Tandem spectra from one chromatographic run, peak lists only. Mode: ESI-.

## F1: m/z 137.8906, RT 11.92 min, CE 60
- [79.918,5]
- [93.033,27]
- [99.924,100]
- [100.924,27]
- [101.923,10]
- [137.891,9]

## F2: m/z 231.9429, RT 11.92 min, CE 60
- [61.987,100]

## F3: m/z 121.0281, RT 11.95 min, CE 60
- [61.987,87]
- [64.871,17]
- [66.226,16]
- [67.221,16]
- [69.078,16]
- [74.168,18]
- [75.102,22]
- [75.334,20]
- [78.574,16]
- [92.342,100]

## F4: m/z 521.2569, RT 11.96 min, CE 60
- [61.987,100]
- [79.956,90]
- [320.767,73]
- [480.312,98]

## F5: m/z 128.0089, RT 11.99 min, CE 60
- [63.949,45]
- [99.924,100]
- [125.045,60]

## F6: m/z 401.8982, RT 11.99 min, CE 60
- [61.987,100]
- [79.956,3]
- [99.924,4]
- [153.913,4]

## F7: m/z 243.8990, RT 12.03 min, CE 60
- [61.987,100]

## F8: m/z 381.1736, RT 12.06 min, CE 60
- [99.924,100]
- [115.920,12]
- [116.927,92]
- [188.159,8]
- [215.885,6]

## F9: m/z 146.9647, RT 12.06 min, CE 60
- [61.987,100]

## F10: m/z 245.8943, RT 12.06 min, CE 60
- [61.987,100]

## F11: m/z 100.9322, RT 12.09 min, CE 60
- [99.924,100]
- [100.924,9]
- [100.932,8]
- [100.959,5]

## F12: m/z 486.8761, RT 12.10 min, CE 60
- [78.940,76]
- [150.045,89]
- [212.981,84]
- [260.267,96]
- [386.871,100]

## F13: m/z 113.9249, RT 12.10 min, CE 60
- [97.930,100]
- [113.925,24]

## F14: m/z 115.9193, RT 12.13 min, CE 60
- [99.924,100]
- [100.924,8]
- [115.919,13]

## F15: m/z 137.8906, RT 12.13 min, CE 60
- [53.997,8]
- [66.064,7]
- [68.949,10]
- [77.037,10]
- [93.033,59]
- [99.924,100]
- [100.924,38]
- [101.923,15]

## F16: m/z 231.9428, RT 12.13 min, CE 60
- [61.987,100]

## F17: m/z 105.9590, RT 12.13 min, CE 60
- [54.316,2]
- [65.013,9]
- [69.607,2]
- [105.959,100]

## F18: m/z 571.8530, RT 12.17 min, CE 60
- [290.037,85]
- [340.698,100]
- [369.336,76]
- [516.789,81]

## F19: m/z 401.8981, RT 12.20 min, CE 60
- [61.987,100]

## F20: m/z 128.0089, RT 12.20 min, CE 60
- [50.314,48]
- [89.817,53]
- [91.731,50]
- [92.343,100]
- [100.891,50]
- [115.491,47]

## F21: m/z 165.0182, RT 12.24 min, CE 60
- [51.835,14]
- [59.483,17]
- [66.008,100]
- [89.924,23]
- [92.345,19]
- [158.472,17]

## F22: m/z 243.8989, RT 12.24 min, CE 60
- [61.987,100]
- [89.924,3]

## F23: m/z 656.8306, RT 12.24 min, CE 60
- [92.341,100]
- [94.880,17]
- [106.246,18]
- [197.381,18]
- [262.570,18]
- [263.795,21]

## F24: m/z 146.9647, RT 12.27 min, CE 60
- [61.987,100]

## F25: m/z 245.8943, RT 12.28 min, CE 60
- [61.987,100]
- [91.920,2]

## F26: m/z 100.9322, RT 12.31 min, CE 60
- [99.924,100]
- [100.924,9]
- [100.932,6]
- [100.959,7]

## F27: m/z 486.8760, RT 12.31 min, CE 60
- [94.180,89]
- [230.083,100]
- [277.673,93]

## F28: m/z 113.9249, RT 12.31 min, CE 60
- [97.930,100]
- [113.925,24]

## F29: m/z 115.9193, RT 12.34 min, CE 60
- [99.924,100]
- [100.925,8]
- [115.919,14]

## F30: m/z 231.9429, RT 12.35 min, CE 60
- [61.987,100]

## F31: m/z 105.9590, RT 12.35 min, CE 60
- [64.005,2]
- [65.013,7]
- [71.024,2]
- [77.052,2]
- [105.959,100]

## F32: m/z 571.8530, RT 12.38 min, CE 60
- [92.342,100]
- [111.921,76]
- [114.243,72]
- [125.171,72]
- [288.074,83]

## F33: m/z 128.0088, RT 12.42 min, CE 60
- [62.591,20]
- [63.646,19]
- [66.118,18]
- [92.340,100]
- [102.770,25]
- [104.305,24]

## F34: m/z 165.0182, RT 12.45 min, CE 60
- [61.987,14]
- [66.008,100]
- [89.924,18]
- [122.164,11]

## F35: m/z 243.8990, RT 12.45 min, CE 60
- [61.987,100]
- [119.922,2]

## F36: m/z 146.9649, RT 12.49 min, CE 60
- [61.987,100]

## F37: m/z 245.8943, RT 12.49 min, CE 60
- [61.987,100]

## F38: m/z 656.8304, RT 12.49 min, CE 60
- [234.839,100]
- [375.312,82]
- [390.361,88]
- [443.226,96]

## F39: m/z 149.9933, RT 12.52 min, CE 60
- [50.082,84]
- [52.560,87]
- [68.433,86]
- [81.801,100]
- [81.908,100]
- [90.904,93]
- [113.320,97]

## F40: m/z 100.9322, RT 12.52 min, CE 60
- [99.924,100]
- [100.924,8]
- [100.932,7]
- [100.959,10]

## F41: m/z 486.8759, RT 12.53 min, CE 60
- [244.142,100]
- [260.893,85]
- [344.410,95]
- [422.326,82]

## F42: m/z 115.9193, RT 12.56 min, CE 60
- [99.924,100]
- [100.925,8]
- [115.919,13]

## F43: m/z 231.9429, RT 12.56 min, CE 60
- [61.987,100]

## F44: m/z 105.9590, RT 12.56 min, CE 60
- [50.928,1]
- [64.005,2]
- [65.013,5]
- [105.959,100]

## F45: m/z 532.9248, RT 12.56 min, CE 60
- [52.961,66]
- [177.136,84]
- [206.060,99]
- [247.976,80]
- [517.837,100]

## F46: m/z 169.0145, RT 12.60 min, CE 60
- [61.987,10]
- [65.997,100]
- [72.949,9]
- [73.874,10]
- [92.927,9]
- [114.009,22]

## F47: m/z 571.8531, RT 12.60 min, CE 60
- [80.555,15]
- [80.804,16]
- [92.344,100]
- [215.779,21]

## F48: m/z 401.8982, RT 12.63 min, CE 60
- [61.987,100]

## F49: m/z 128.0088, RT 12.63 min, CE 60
- [60.388,86]
- [81.642,70]
- [86.572,74]
- [94.168,100]
- [108.343,76]
- [116.490,93]

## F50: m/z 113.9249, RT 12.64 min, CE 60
- [97.930,100]
- [113.925,24]

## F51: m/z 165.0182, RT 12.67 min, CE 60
- [52.942,19]
- [53.983,15]
- [54.938,17]
- [56.997,19]
- [61.987,24]
- [66.008,94]
- [89.013,24]
- [89.924,100]

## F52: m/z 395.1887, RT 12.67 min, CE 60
- [99.924,100]
- [115.920,20]
- [116.927,83]
- [183.011,38]
- [329.090,22]
- [338.732,23]
- [361.102,17]
- [363.357,20]

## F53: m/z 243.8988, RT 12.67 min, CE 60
- [61.987,100]

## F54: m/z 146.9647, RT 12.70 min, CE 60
- [61.987,100]

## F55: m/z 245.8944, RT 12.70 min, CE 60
- [61.987,100]

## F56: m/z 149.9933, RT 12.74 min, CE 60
- [50.025,61]
- [63.991,87]
- [65.997,100]
- [116.994,75]
- [120.857,69]

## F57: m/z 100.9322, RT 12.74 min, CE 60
- [61.987,9]
- [100.932,100]

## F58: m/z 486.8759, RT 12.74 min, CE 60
- [146.929,97]
- [276.122,96]
- [344.244,100]
- [371.316,96]

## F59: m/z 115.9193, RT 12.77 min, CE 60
- [99.924,100]
- [100.924,6]
- [115.919,14]

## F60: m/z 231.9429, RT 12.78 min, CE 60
- [61.987,100]

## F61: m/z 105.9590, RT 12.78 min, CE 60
- [64.005,2]
- [65.013,7]
- [88.992,1]
- [105.959,100]

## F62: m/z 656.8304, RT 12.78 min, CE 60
- [92.343,100]
- [112.542,14]
- [130.092,15]
- [226.968,16]
- [462.612,15]
- [647.364,17]

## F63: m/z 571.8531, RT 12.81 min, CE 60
- [92.343,100]
- [125.399,55]
- [138.714,55]
- [145.633,61]
- [155.326,60]
- [261.899,66]
- [277.773,62]
- [353.074,74]

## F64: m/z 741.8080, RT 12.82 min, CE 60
- [190.194,91]
- [199.165,88]
- [262.164,89]
- [313.933,76]
- [453.688,100]
- [506.681,80]
- [521.175,97]
- [668.464,94]

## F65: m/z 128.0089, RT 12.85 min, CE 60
- [61.983,68]
- [63.067,68]
- [63.074,65]
- [99.925,100]

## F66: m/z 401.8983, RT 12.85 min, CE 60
- [61.987,100]

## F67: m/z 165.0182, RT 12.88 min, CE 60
- [63.999,19]
- [65.820,15]
- [66.008,100]
- [80.613,15]
- [89.924,26]
- [92.342,23]
- [101.688,16]
- [117.381,17]
- [119.643,16]
- [120.538,15]

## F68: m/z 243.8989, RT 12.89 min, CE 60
- [61.987,100]
- [89.924,3]
- [119.922,3]

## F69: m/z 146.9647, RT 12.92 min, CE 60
- [61.987,100]

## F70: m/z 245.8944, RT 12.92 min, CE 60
- [61.987,100]

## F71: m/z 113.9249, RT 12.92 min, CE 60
- [97.930,100]
- [113.925,27]

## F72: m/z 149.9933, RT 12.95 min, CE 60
- [54.940,50]
- [61.987,92]
- [63.991,100]
- [96.105,63]
- [144.108,64]

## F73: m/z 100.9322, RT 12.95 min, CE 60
- [99.924,100]
- [100.924,8]
- [100.932,7]
- [100.959,11]

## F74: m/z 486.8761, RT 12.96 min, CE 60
- [143.179,72]
- [185.176,85]
- [272.021,84]
- [470.555,100]

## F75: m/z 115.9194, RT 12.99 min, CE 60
- [99.924,100]
- [100.924,8]
- [115.919,13]

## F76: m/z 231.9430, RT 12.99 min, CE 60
- [61.987,100]

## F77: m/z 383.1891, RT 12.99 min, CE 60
- [61.987,11]
- [86.052,7]
- [99.924,100]
- [115.919,11]
- [116.927,90]
- [117.927,9]
- [157.935,6]
- [257.194,7]

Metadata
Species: Rattus norvegicus
MS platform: Thermo Q Exactive Orbitrap
Health: CCl4-induced liver fibrosis
Dose: 100 mg/kg body weight
Time: 2 weeks
Material: feces
This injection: concentration: 100 mg/kg (body weight)
Title: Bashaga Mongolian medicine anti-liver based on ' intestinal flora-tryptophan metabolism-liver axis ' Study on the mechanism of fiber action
